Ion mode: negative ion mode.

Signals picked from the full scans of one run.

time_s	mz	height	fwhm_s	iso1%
581	305.052	7.2e5	26	-
583	174.960	9.6e5	6	-
584	146.046	9.1e7	12	6
584	129.020	7.2e6	6	-
584	96.970	3.8e6	12	-
584	182.059	3.3e6	16	-
584	89.025	1.4e6	38	-
584	102.056	1.3e6	13	-
584	152.060	1.0e6	13	-
584	112.988	9.3e5	31	-
584	893.228	8.7e5	15	41
584	358.092	6.6e5	16	18
586	147.043	8.0e5	15	-
586	168.044	6.8e5	15	-
586	175.089	6.1e5	7	-
587	135.030	8.1e6	13	-
587	244.060	3.1e6	14	-
587	319.049	1.3e6	16	14
587	329.113	7.6e5	9	-
592	174.041	1.7e7	12	5
592	367.053	1.4e7	56	14
592	132.030	6.2e6	6	-
592	96.970	3.0e6	9	-
592	161.010	1.0e6	95	-
592	350.074	7.7e5	10	14
592	130.051	7.4e5	15	-
596	137.041	1.1e6	13	-
597	145.015	1.9e6	12	-
597	117.019	1.3e6	7	-
599	375.039	3.0e6	38	13
599	277.057	1.9e6	16	-
599	164.057	1.1e6	9	-
599	361.023	5.6e5	26	-
602	347.039	9.2e5	12	11
602	171.007	2.5e6	12	5
602	75.009	2.3e6	10	-
606	426.023	2.0e6	16	11
608	89.025	1.3e6	7	-
608	377.054	8.2e5	19	-
609	135.030	6.5e6	9	-
611	87.009	3.0e6	7	-
611	117.019	2.3e6	12	-
612	101.025	1.4e6	7	-
614	89.025	1.5e6	6	-
615	339.058	5.5e5	16	15
617	607.074	3.2e6	12	57
617	606.076	2.6e6	15	-
617	71.014	5.6e5	7	-
618	147.030	1.9e7	16	5
618	129.020	1.2e7	42	6
618	385.063	7.5e6	60	13
618	409.044	4.6e6	12	-
618	117.019	4.2e6	13	4
618	87.009	4.2e6	4	-
618	111.009	2.4e6	71	-
618	99.009	2.1e6	52	5
618	391.033	2.1e6	27	15
618	393.049	2.0e6	55	-
618	408.048	1.1e6	16	-
618	85.030	1.0e6	46	-
618	425.039	1.0e6	22	13
618	407.028	7.2e5	26	13
620	210.034	5.8e5	31	-
621	427.055	3.8e6	15	14
621	426.058	9.0e5	15	-
621	410.048	5.8e5	15	-
623	191.020	2.4e7	63	7
623	209.031	9.1e6	37	-
623	87.009	4.1e6	6	-
624	401.058	2.5e6	15	12
624	111.009	2.3e6	27	-
624	419.069	1.8e6	15	14
624	383.048	1.7e6	15	12
624	101.025	1.6e6	23	-
624	247.031	5.9e5	12	-
626	128.036	8.3e5	17	-
627	163.025	1.2e6	8	-
629	87.009	3.3e6	12	-
635	163.025	2.2e6	8	6
636	145.015	1.9e6	41	-
639	163.025	1.7e6	11	-
641	175.025	6.1e7	11	-
641	87.009	1.7e6	11	-
641	351.058	1.5e6	6	15
641	359.044	9.7e5	7	13
641	319.049	8.0e5	3	12
641	146.046	6.3e5	15	-
642	94.981	3.1e6	85	-
642	128.036	8.0e5	57	7
645	179.056	1.5e7	15	7
647	309.047	9.5e5	12	12
647	161.046	7.5e5	17	-
648	317.033	2.0e6	11	10
648	361.023	2.0e6	12	14
648	134.018	1.6e6	8	-
650	363.002	5.7e5	12	-
651	133.014	3.7e7	14	-
651	105.019	4.5e6	12	-
651	115.004	3.2e6	15	4
653	319.012	1.1e6	10	12
653	177.004	1.2e6	17	7
655	111.009	1.2e6	45	-
655	99.009	1.1e6	8	-
658	96.970	1.3e6	27	-
658	145.015	8.0e5	66	-
658	380.065	6.8e5	23	13
659	393.013	3.0e6	6	12
659	349.023	1.5e6	6	11
659	392.017	7.3e5	6	-
659	425.039	5.8e5	5	-
661	117.019	1.1e6	4	-
664	527.958	2.1e6	16	-
665	135.030	2.6e8	6	-
665	264.473	8.2e5	16	29
667	263.476	1.6e6	16	34
667	529.952	1.2e6	15	-
667	426.022	1.0e6	15	17
668	505.989	1.5e7	16	13
668	735.983	1.1e6	15	34
669	438.983	2.1e6	13	-
670	135.030	3.6e8	4	5
670	423.023	1.5e8	26	13
670	207.015	9.8e7	16	6
670	422.028	3.7e7	25	-
670	415.038	6.2e6	12	14
670	456.994	2.9e6	19	-
670	75.009	2.9e6	21	-
670	117.019	2.4e6	28	-
670	89.025	1.9e6	59	-
670	647.008	1.8e6	12	27
670	129.020	1.8e6	19	-
670	87.009	7.1e5	27	-
670	279.053	7.0e5	20	-
671	307.048	6.1e5	23	-
672	566.047	2.2e6	14	20
672	207.007	5.6e5	15	-
674	135.030	3.0e8	6	-
674	565.050	1.6e6	14	-
674	534.970	9.4e5	13	-
674	423.000	7.0e5	24	-
675	332.063	1.5e6	15	-
675	94.981	2.2e6	7	-
678	379.033	2.0e6	24	-
678	363.038	9.0e5	22	-
683	94.981	2.3e6	6	-
684	437.020	1.9e6	44	-
686	175.025	4.8e6	14	-
686	129.020	1.4e6	10	-
686	132.031	9.4e5	13	6
687	135.036	9.3e5	23	-
687	176.033	6.1e5	13	-
690	135.025	6.6e5	9	-
693	303.084	9.5e5	11	15
695	351.039	9.9e5	54	14
695	117.019	1.2e6	8	-
695	135.025	6.5e5	15	-
698	118.999	2.3e6	14	4
698	335.007	1.0e6	14	-
699	228.997	5.7e5	48	-
699	89.025	1.1e6	12	4
701	175.025	4.5e6	8	-
702	94.981	2.7e6	80	-
709	165.041	2.1e6	6	-
709	117.019	9.8e5	15	-
713	88.988	3.8e6	6	-
713	425.039	1.8e6	11	14
713	267.036	6.1e5	15	9
715	165.041	5.2e6	15	5
716	209.031	3.5e6	17	7
718	99.009	8.9e5	184	4
718	101.025	6.4e5	229	-
719	175.025	8.5e6	23	-
719	611.149	7.1e6	13	24
719	220.940	2.0e6	10	4
719	305.069	1.7e6	12	25
719	313.005	9.5e5	24	7
719	304.997	5.8e5	13	7
721	88.988	1.8e7	9	-
721	617.156	1.1e6	13	-
724	210.973	7.6e5	14	-
724	288.950	6.2e5	12	-
725	88.988	1.8e7	9	2
732	117.019	8.3e5	25	-
733	483.959	3.5e6	15	11
733	482.962	2.0e6	15	-
733	304.983	5.6e5	8	9
735	96.960	9.2e5	12	-
735	391.033	6.4e5	15	13
744	191.020	2.4e7	23	7
748	135.030	3.0e6	36	-
748	111.009	1.9e6	20	5
748	89.025	8.4e5	257	-
748	117.019	7.5e5	6	-
748	165.041	5.5e5	36	-
752	481.978	5.7e5	17	-
755	111.009	1.5e6	28	-
759	175.025	1.2e7	31	7
761	247.010	1.4e6	14	9
765	390.069	5.9e5	15	15
769	173.010	2.2e6	47	6
769	94.981	2.2e6	14	-
769	129.020	2.1e6	86	5
769	117.020	7.6e5	62	-
779	304.062	6.9e5	14	10
787	135.030	1.6e6	8	-
789	116.983	1.0e6	22	3
793	524.975	6.9e5	21	12
793	521.984	6.2e5	21	-
798	135.030	1.5e6	23	-
800	94.981	2.1e6	26	-
804	189.005	2.1e6	14	6
810	129.020	1.4e6	253	-
817	117.020	6.0e5	8	-
821	94.981	2.0e6	6	-
824	145.015	6.5e5	138	-
829	127.004	1.7e6	20	5
831	117.020	6.9e5	11	-
832	94.981	2.2e6	21	-
835	342.045	8.8e5	15	11
836	320.063	1.3e7	12	13
836	302.052	5.3e6	12	12
837	240.052	6.9e5	12	11
848	173.105	2.8e6	25	6
851	183.113	1.2e6	21	-
851	147.030	5.8e5	212	-
854	94.981	1.9e6	6	-
872	94.981	2.0e6	16	-
886	175.025	2.3e6	79	-
886	117.020	6.2e5	30	-
899	254.982	5.8e5	17	7
902	94.981	2.1e6	12	-
916	172.958	8.4e5	108	-
916	173.010	6.9e5	28	-
925	135.030	1.0e6	12	-
927	117.020	5.9e5	12	-
937	117.020	6.1e5	22	-
939	94.981	2.0e6	26	-
939	135.030	1.1e6	45	-
939	99.009	5.7e5	149	-
958	172.958	7.4e5	22	-
965	116.929	6.8e5	87	-
976	94.981	1.9e6	17	-
976	117.020	5.7e5	23	-
986	135.030	9.9e5	16	-
995	94.981	1.8e6	40	-
996	135.030	1.0e6	33	-
996	175.025	8.5e5	64	-
996	89.025	6.1e5	20	-
1003	172.958	6.1e5	37	-
1021	94.981	1.8e6	30	-
1021	117.020	5.8e5	16	-
1031	117.020	5.8e5	9	-
1040	117.020	6.0e5	12	-
1046	194.906	2.0e6	117	-
1079	117.020	5.8e5	11	-
1082	162.961	6.7e5	11	-
1087	116.929	2.1e6	95	-
1087	135.030	9.2e5	49	-
1087	166.958	6.3e5	5	-
1090	122.968	5.9e6	5	-
1091	99.009	7.0e5	84	-
1093	117.019	6.5e5	14	-
1094	144.976	1.1e6	9	-
1097	166.958	1.0e7	10	-
1100	145.984	2.7e6	13	-
1101	144.976	1.8e6	7	-
1103	94.981	2.4e6	68	-
1103	124.002	7.5e5	42	-
1103	111.009	6.7e5	112	-
1104	166.958	1.8e7	34	-
1104	80.012	2.9e6	23	-
1104	184.968	1.5e6	41	-
1104	82.975	1.1e6	13	-
1106	96.988	1.3e6	36	-
1106	802.742	1.2e6	19	-
1106	772.251	7.0e5	17	-
1106	825.232	5.7e5	23	-
1107	230.936	1.1e6	25	-
1107	686.282	8.6e5	19	69
1107	613.302	7.7e5	19	-
1107	188.940	4.7e7	36	-
1107	559.817	4.3e6	20	-
1107	145.984	3.2e6	7	5
1107	295.907	1.9e6	23	-
1107	613.804	1.2e6	25	-
1107	789.410	1.2e6	19	-
1107	140.978	9.9e5	39	-
1107	666.283	9.4e5	20	60
1107	683.445	9.0e5	17	-
1107	312.915	8.6e5	28	-
1107	296.908	8.4e5	29	-
1107	633.298	6.6e5	20	79
1107	190.944	6.0e5	35	-
1109	122.968	3.6e7	41	1
1109	100.986	1.6e7	41	1
1109	930.696	5.0e6	25	13
1109	771.750	3.7e6	19	12
1109	844.730	2.0e6	20	-
1109	368.385	1.8e6	19	60
1109	897.711	1.5e6	19	14
1109	877.715	1.4e6	20	-
1109	908.713	1.3e6	20	12
1109	732.096	1.1e6	20	-
1109	864.726	8.0e5	20	-
1109	739.263	7.4e5	20	56
1109	399.885	6.2e5	22	34
1110	228.932	7.5e7	27	2
1110	400.869	5.8e7	22	5
1110	294.904	5.3e7	24	-
1110	334.897	4.9e7	24	3
1110	440.861	2.2e7	22	-
1110	347.887	2.2e7	22	5
1110	612.801	1.6e7	22	-
1110	506.833	1.5e7	22	6
1110	268.925	1.3e7	25	-
1110	546.825	8.7e6	22	7
1110	665.782	5.3e6	19	-
1110	685.780	4.0e6	20	-
1110	314.901	2.2e6	22	-
1110	652.792	1.9e6	22	19
1110	401.371	1.7e6	20	-
1110	416.900	1.4e6	26	-
1110	480.854	8.0e5	20	-
1110	293.920	7.3e5	22	-
1110	442.866	6.8e5	22	-
1110	162.960	6.7e7	31	1
1110	367.883	2.0e7	20	5
1110	824.731	1.0e7	26	-
1110	718.765	8.1e6	22	-
1110	632.796	4.7e6	19	-
1110	738.761	4.0e6	20	10
1110	791.745	2.7e6	20	17
1110	204.971	2.6e6	38	-
1110	270.943	2.4e6	24	-
1110	348.388	2.1e6	20	49
1110	453.851	1.9e6	19	7
1110	526.829	1.3e6	19	-
1110	202.953	1.3e6	36	-
1110	754.089	1.2e6	19	-
1110	758.760	1.2e6	25	31
1110	189.943	1.1e6	38	-
1110	277.925	9.8e5	22	-
1110	164.978	9.1e5	41	-
1110	792.247	8.7e5	16	53
1110	860.054	8.4e5	22	-
1110	253.928	8.1e5	22	-
1110	838.064	7.4e5	20	-
1110	873.385	6.4e5	23	-
1110	190.955	6.3e5	25	-
1110	614.805	6.2e5	19	-
1110	895.375	5.7e5	20	-
1112	441.865	1.2e6	22	-
1112	767.420	1.1e6	19	-
1112	82.975	1.1e6	20	-
1112	719.267	8.4e5	19	94
1112	970.690	7.8e5	22	-
1112	171.961	7.2e5	35	-
1112	295.406	5.6e5	16	-
1113	579.813	2.5e6	19	9
1113	310.936	1.9e6	23	5
1113	376.908	1.5e6	23	-
1113	484.851	1.1e6	27	-
1113	336.901	1.0e6	22	-
1113	482.872	1.0e6	22	-
1113	654.791	6.8e5	11	-
1113	560.318	6.0e5	23	65
1113	696.775	5.7e5	13	-
1113	950.695	9.1e5	22	23
1113	983.680	8.5e5	19	-
1113	164.965	8.0e5	36	-
1113	359.892	6.9e5	24	-
1115	272.922	1.6e6	17	-
1115	825.734	1.2e6	25	36
1115	206.950	8.4e5	39	-
1117	187.956	6.3e5	35	12
1120	334.889	6.9e5	7	-
1122	145.984	3.0e6	15	-
1122	80.012	2.6e6	21	-
1126	162.960	4.9e7	10	-
1132	117.019	6.3e5	55	-
1138	456.835	6.2e5	11	-
1138	350.871	1.4e6	12	-
1138	416.843	1.3e6	11	5
1140	116.929	1.7e6	29	-
1141	310.878	2.0e6	14	4
1143	204.914	4.6e6	17	2
1143	244.906	3.0e6	13	2
1143	178.934	1.2e6	20	-
1143	160.950	6.6e5	6	-
1144	432.817	5.7e5	9	8
1144	72.970	9.6e5	8	-
1146	138.942	2.7e6	25	1
1146	182.932	1.9e6	23	2
1146	326.852	1.1e6	12	4
1146	366.845	7.0e5	12	3
1150	260.880	1.6e6	16	3
1153	220.888	4.6e6	20	3
1153	276.854	1.5e6	19	3
1153	342.826	9.2e5	16	4
1155	95.986	2.0e6	31	-
1155	72.970	1.9e6	28	-
1156	116.960	6.5e6	32	1
1158	358.800	7.0e5	21	-
1158	160.950	2.2e6	23	2
1158	139.976	2.0e6	25	-
1158	198.906	1.4e6	22	-
1158	154.916	1.0e6	23	-
1159	236.862	3.0e6	20	2
1160	292.828	6.6e5	19	2
1184	135.030	7.1e5	9	-
